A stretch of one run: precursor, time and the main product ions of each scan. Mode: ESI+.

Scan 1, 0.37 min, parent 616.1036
614.3500, 235
613.3480, 676
558.0107, 464
540.0072, 999
477.9887, 514
476.0017, 274
455.9901, 248
413.9814, 277
395.9688, 214
393.9664, 381
331.9521, 287
290.9302, 240

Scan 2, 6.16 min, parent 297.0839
285.0286, 132
284.0310, 257
283.0294, 999
282.2809, 171
282.0468, 92
281.0499, 223
268.9931, 72
267.9966, 181
266.9997, 599
265.0215, 127
247.0134, 91
227.0267, 111
226.0445, 95
225.0435, 513
91.0577, 76

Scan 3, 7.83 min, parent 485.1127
485.1123, 999
301.0584, 52

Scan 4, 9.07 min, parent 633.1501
633.1505, 999
431.0855, 17
374.0957, 20
373.0974, 26
372.1035, 21
371.1023, 22
361.0286, 35
360.0331, 22
359.0660, 13
359.0320, 18
358.0673, 37
357.0684, 148
356.0708, 75
355.0698, 67
302.0606, 19
301.0597, 80
300.0641, 47
299.0625, 56
287.0077, 41
286.0076, 25
285.0100, 34
283.0518, 16
227.0400, 17
226.0448, 20
225.0578, 44
224.0654, 35
223.0652, 60
73.0471, 13

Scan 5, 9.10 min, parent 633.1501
633.1483, 999
373.0929, 35
362.0282, 41
361.0249, 36
359.0690, 32
359.0297, 39
358.0678, 78
357.0667, 133
356.0736, 113
355.0683, 156
302.0559, 36
301.0610, 135
300.0637, 52
299.0649, 51
287.0087, 70
286.0129, 44
285.0095, 42
227.0397, 43
226.0510, 51
225.0588, 56
224.0678, 43
223.0637, 73

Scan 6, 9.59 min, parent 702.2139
445.1237, 51
430.0887, 104
429.0916, 256
374.0879, 54
373.0893, 98
372.1028, 79
371.1038, 290
361.0246, 125
360.0279, 91
359.0278, 468
358.0694, 53
357.0685, 163
356.0709, 346
355.0696, 999
341.0178, 104
301.0579, 77
300.0623, 128
299.0630, 501
297.0849, 71
286.0064, 69
285.0111, 328
281.0524, 132
225.0456, 147
224.0629, 79
223.0639, 488
167.0566, 88
149.0441, 75
91.0585, 47

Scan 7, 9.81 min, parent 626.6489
625.0406, 59
624.0331, 650
623.0310, 999
622.0298, 49
560.0144, 32
559.0486, 33
559.0125, 33
542.0062, 63
541.0041, 110
540.0004, 31
478.9932, 74
478.0002, 34
394.9719, 35
393.9746, 35
351.9633, 33
190.8992, 72

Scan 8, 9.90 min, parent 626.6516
625.0392, 92
624.0329, 710
623.0325, 999
622.0217, 64
559.0178, 51
558.0199, 39
542.0078, 77
541.0073, 164
539.9999, 43
479.9932, 60
478.9854, 38
477.9924, 76
477.0020, 70
416.9731, 41
289.9481, 47
285.9543, 37
190.9016, 123

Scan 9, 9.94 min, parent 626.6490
625.0397, 102
624.0324, 604
623.0320, 999
622.0187, 43
560.0298, 44
559.0263, 62
542.0152, 58
541.0089, 184
540.0139, 44
478.9933, 48
477.9907, 30
476.9938, 31
415.9740, 45
394.9688, 36
351.9564, 37
247.9300, 32
245.9422, 32
190.9017, 50

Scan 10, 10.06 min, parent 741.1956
504.0985, 46
431.0735, 61
429.0926, 152
417.0342, 92
416.0353, 99
415.0352, 159
361.0303, 107
360.0260, 163
359.0308, 445
355.0716, 196
344.9790, 119
341.0127, 53
301.0620, 200
300.0652, 270
299.0623, 999
285.0099, 78
282.0540, 52
281.0521, 158
240.0946, 54
239.0961, 242
225.0439, 210
221.0848, 138
169.0491, 66
167.0534, 187
149.0451, 362

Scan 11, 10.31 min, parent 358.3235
344.3060, 56
343.3021, 99
341.2812, 46
273.2221, 139
233.1944, 43
221.1810, 51
220.1778, 151
219.1756, 999
217.1580, 95
205.1579, 86
203.1429, 150
161.0974, 63
133.9766, 43
115.9626, 47

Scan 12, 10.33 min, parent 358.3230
344.3009, 42
343.3015, 169
273.2192, 157
233.1902, 35
220.1778, 205
219.1755, 999
217.1576, 61
205.1579, 72
203.1414, 155
163.1126, 44
161.0999, 47

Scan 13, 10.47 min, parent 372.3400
234.1940, 194
233.1902, 999
218.1615, 50
217.1585, 299
177.1286, 39
175.1085, 24
173.1350, 26
161.0961, 23

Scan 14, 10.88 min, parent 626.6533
625.0349, 140
624.0327, 814
623.0306, 999
541.0033, 107
393.9675, 51
191.9015, 54
190.9023, 257

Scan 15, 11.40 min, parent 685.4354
685.4357, 999
158.9618, 13

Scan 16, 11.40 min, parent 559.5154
559.5178, 999
158.9669, 38

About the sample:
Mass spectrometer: impact
Run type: blank
Method: C18 RP-UHPLC, Bruker Maxis Impact, positive mode LC-MS/MS
Accession: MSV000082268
